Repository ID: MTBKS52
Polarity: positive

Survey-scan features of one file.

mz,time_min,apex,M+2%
625.643,15.31,9.2e0,-
102.128,15.32,1.6e1,-
182.192,15.32,1.4e1,-
527.549,15.32,1.1e1,-
573.519,15.32,1.1e1,-
273.160,15.32,1.0e1,-
100.959,15.33,2.7e1,-
111.907,15.33,1.5e1,-
149.024,15.33,1.0e1,-
649.626,15.33,9.8e0,-
522.503,15.34,2.6e1,-
540.556,15.34,2.5e1,-
632.623,15.34,1.8e1,-
536.522,15.35,3.3e1,-
103.958,15.35,2.8e1,-
576.545,15.35,2.4e1,-
520.483,15.35,1.9e1,-
167.985,15.35,1.7e1,-
586.527,15.35,1.6e1,-
547.493,15.35,1.2e1,-
114.017,15.36,2.5e1,-
587.566,15.36,7.1e0,-
526.522,15.37,2.1e1,-
644.622,15.37,1.5e1,-
480.444,15.37,1.4e1,-
136.022,15.37,1.0e1,-
111.784,15.37,7.1e0,-
562.528,15.37,3.5e1,-
550.528,15.37,3.2e1,-
480.468,15.37,1.3e1,-
685.636,15.37,8.1e0,-
665.686,15.38,8.1e0,-
550.541,15.39,3.5e1,-
146.982,15.39,2.6e1,-
494.813,15.39,2.2e1,-
659.633,15.39,1.3e1,-
511.515,15.39,1.1e1,-
582.599,15.40,2.6e1,-
624.632,15.40,2.0e1,-
506.469,15.40,1.5e1,-
137.966,15.40,1.4e1,-
165.994,15.41,3.0e1,-
592.570,15.41,2.9e1,-
581.591,15.41,1.5e1,-
647.627,15.41,1.5e1,-
101.011,15.42,3.1e1,-
117.960,15.42,1.9e1,-
154.973,15.42,1.7e1,-
113.513,15.42,1.4e1,-
101.962,15.42,1.1e1,-
157.082,15.42,1.0e1,-
496.484,15.42,2.6e1,-
563.549,15.42,1.9e1,-
612.652,15.42,1.4e1,-
693.621,15.42,1.3e1,-
552.549,15.43,3.2e1,-
632.620,15.43,2.2e1,-
591.556,15.44,1.4e1,-
505.431,15.44,7.1e0,-
456.454,15.44,6.9e0,-
548.524,15.45,3.2e1,-
522.504,15.45,2.4e1,-
588.541,15.45,2.2e1,-
572.538,15.45,2.2e1,-
521.480,15.45,1.3e1,-
170.101,15.45,8.1e0,-
512.514,15.46,2.2e1,-
644.610,15.46,1.7e1,-
606.592,15.47,3.3e1,-
676.659,15.47,2.0e1,-
482.475,15.47,1.9e1,-
494.823,15.47,1.8e1,-
680.710,15.47,1.3e1,-
111.685,15.47,6.7e0,-
538.545,15.48,3.5e1,-
142.991,15.48,3.0e1,-
650.654,15.48,2.0e1,-
928.252,15.48,1.6e1,-
113.520,15.48,9.1e0,-
422.371,15.48,7.1e0,-
111.594,15.48,5.1e0,-
524.510,15.48,3.4e1,-
512.507,15.48,2.1e1,-
567.566,15.48,1.7e1,-
577.549,15.48,1.6e1,-
109.519,15.48,1.4e1,-
661.623,15.48,1.1e1,-
478.453,15.48,8.1e0,-
156.992,15.49,1.8e1,-
688.663,15.49,1.4e1,-
102.125,15.50,2.3e1,-
619.593,15.50,1.5e1,-
690.707,15.50,1.3e1,-
182.195,15.50,9.1e0,-
245.881,15.51,3.9e1,-
608.607,15.51,3.1e1,-
165.989,15.51,3.1e1,-
526.528,15.51,2.7e1,-
595.605,15.51,2.1e1,-
607.595,15.51,1.9e1,-
605.580,15.51,1.8e1,-
597.595,15.51,1.6e1,-
136.019,15.51,1.2e1,-
101.961,15.51,9.1e0,-
125.973,15.51,9.1e0,-
741.627,15.51,5.1e0,-
550.538,15.52,3.4e1,-
453.791,15.52,2.8e1,-
510.501,15.52,2.7e1,-
523.497,15.52,1.7e1,-
457.337,15.52,1.0e1,-
110.520,15.52,8.1e0,-
672.625,15.53,1.4e1,-
341.899,15.53,1.0e1,-
112.284,15.53,6.1e0,-
282.274,15.53,5.8e0,-
580.583,15.53,4.2e1,-
602.569,15.53,2.7e1,-
603.552,15.53,1.7e1,-
714.632,15.53,8.8e0,-
618.601,15.54,2.8e1,-
183.966,15.54,1.3e1,-
137.964,15.54,1.1e1,-
610.630,15.55,2.8e1,-
593.574,15.55,2.2e1,-
496.476,15.55,2.1e1,-
500.519,15.55,1.0e1,-
927.255,15.56,2.1e1,-
556.589,15.56,2.0e1,-
124.963,15.56,1.0e1,-
594.591,15.57,3.6e1,-
577.542,15.57,1.7e1,-
140.958,15.57,1.6e1,-
507.477,15.57,1.1e1,-
813.183,15.57,6.1e0,-
358.822,15.57,5.1e0,-
572.502,15.58,1.5e1,-
635.630,15.58,1.4e1,-
643.598,15.58,9.1e0,-
507.270,15.58,8.1e0,-
651.647,15.59,1.7e1,-
486.504,15.59,1.0e1,-
702.712,15.59,1.0e1,-
648.645,15.59,2.8e1,-
258.892,15.59,1.0e1,-
588.543,15.60,3.3e1,-
102.128,15.60,2.2e1,-
672.635,15.60,1.6e1,-
526.432,15.60,8.1e0,-
576.553,15.61,3.4e1,-
674.657,15.61,2.3e1,-
621.611,15.61,1.8e1,-
125.973,15.61,7.1e0,-
142.991,15.62,3.0e1,-
537.513,15.62,1.8e1,-
525.507,15.62,1.6e1,-
273.176,15.62,1.4e1,-
519.447,15.62,6.1e0,-
538.539,15.63,3.9e1,-
551.532,15.63,2.4e1,-
453.786,15.63,2.3e1,-
609.622,15.63,2.3e1,-
520.482,15.63,2.0e1,-
658.629,15.63,1.9e1,-
633.622,15.63,1.8e1,-
117.964,15.63,1.5e1,-
635.618,15.63,1.4e1,-
583.598,15.63,1.3e1,-
109.523,15.63,8.1e0,-
536.517,15.64,3.8e1,-
572.516,15.64,2.0e1,-
630.597,15.64,2.1e1,-
512.519,15.64,2.0e1,-
638.630,15.64,2.0e1,-
584.612,15.64,1.6e1,-
581.570,15.65,1.7e1,-
511.506,15.65,1.5e1,-
102.094,15.65,1.0e1,-
680.708,15.65,1.0e1,-
648.628,15.66,2.8e1,-
591.575,15.66,1.8e1,-
651.660,15.66,1.6e1,-
215.125,15.66,1.1e1,-
524.519,15.67,3.3e1,-
534.507,15.67,3.0e1,-
284.909,15.67,3.0e1,-
675.650,15.67,1.7e1,-
663.655,15.67,1.6e1,-
593.586,15.67,1.5e1,-
704.713,15.67,1.2e1,-
145.955,15.68,3.5e1,-
100.959,15.68,1.5e1,-
618.590,15.69,3.2e1,-
553.542,15.69,2.0e1,-
579.563,15.69,1.9e1,-
587.529,15.69,1.1e1,-
562.532,15.70,3.2e1,-
522.488,15.70,3.1e1,-
565.554,15.70,2.7e1,-
551.524,15.70,2.1e1,-
